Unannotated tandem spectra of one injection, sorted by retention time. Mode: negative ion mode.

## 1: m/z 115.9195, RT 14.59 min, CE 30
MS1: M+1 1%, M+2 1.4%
strong (>30%): 115.920 90.889 54.870

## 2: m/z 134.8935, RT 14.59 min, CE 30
strong (>30%): 134.894
weak (<5%): 125.321 132.407 94.508

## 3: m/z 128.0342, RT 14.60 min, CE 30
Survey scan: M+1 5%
strong (>30%): 128.034
weak (<5%): 54.299 65.491

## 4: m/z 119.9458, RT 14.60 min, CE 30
strong (>30%): 61.987

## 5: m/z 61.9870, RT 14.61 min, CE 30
strong (>30%): 61.987

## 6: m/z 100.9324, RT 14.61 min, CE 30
strong (>30%): 100.932
weak (<5%): 73.028 59.012 61.991 98.065

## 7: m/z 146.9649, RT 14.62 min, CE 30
strong (>30%): 61.987

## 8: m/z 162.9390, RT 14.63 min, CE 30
strong (>30%): 61.987
weak (<5%): 116.920

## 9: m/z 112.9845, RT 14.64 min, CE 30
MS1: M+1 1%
strong (>30%): 68.994 54.724 85.028 87.768 97.662

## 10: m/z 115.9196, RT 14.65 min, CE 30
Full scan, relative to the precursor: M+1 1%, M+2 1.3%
strong (>30%): 115.920
medium (5-30%): 59.071 79.730 54.718

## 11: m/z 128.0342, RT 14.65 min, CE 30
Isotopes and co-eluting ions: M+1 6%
strong (>30%): 128.034
weak (<5%): 82.028 72.779 95.657

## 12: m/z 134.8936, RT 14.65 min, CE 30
strong (>30%): 134.894 134.864

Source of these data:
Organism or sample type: Arabidopsis thaliana
Instrument: Thermo Q Exactive HF hybrid Orbitrap
Sample: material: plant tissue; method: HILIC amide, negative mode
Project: Arabidopsis Nit1 knockout metabolomics
Repository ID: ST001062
